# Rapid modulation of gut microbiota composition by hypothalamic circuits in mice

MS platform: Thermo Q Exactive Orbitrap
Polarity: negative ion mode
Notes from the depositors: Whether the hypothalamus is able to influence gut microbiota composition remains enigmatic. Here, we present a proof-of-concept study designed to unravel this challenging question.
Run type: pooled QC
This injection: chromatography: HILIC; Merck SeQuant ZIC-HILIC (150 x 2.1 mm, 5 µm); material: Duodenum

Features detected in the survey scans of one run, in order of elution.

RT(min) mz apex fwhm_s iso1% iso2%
11.56 135.0197 1.5e5 10 - -
11.56 197.0674 4.6e4 42 - -
11.62 404.1048 2.3e5 10 - -
11.62 192.9295 5.8e4 32 - -
11.62 173.0829 2.8e4 29 - -
11.67 346.0559 3.7e5 13 - -
11.67 396.0462 2.4e5 13 - -
11.67 341.1093 1.9e5 10 - -
11.67 91.0216 8.3e4 67 - -
11.67 91.0194 7.6e4 84 - -
11.67 104.0363 5.8e4 32 - -
11.67 90.9890 5.1e4 32 - -
11.72 91.0274 3.4e5 13 - -
11.72 455.1017 2.6e5 19 - -
11.72 84.9912 1.1e5 26 - -
11.72 112.9798 1.0e5 13 - -
11.72 414.0434 9.8e4 16 - -
11.72 112.9993 6.7e4 13 - -
11.72 185.0575 5.9e4 122 - -
11.72 271.2278 3.7e4 68 - -
11.78 724.8739 5.2e5 13 - -
11.78 792.8625 2.9e5 13 - -
11.78 102.9579 2.7e5 16 - -
11.78 157.0129 2.5e5 26 - -
11.78 127.0026 1.9e5 16 - -
11.78 104.9551 7.8e4 29 - -
11.78 91.0225 7.2e4 42 - -
11.78 144.0466 3.9e4 129 - -
11.83 349.0244 3.1e5 10 - -
11.83 228.9991 1.5e5 23 - -
11.83 469.9130 5.0e4 45 - -
11.89 323.0288 2.9e5 16 - -
11.89 403.3068 3.5e4 107 - -
11.94 90.9816 3.5e5 32 - -
11.94 194.0830 4.0e4 68 - -
11.99 74.0249 2.2e5 23 - -
11.99 193.0362 1.6e5 42 - -
11.99 96.0100 8.2e4 87 - -
11.99 138.0321 4.3e4 61 - -
11.99 269.0880 4.2e4 68 - -
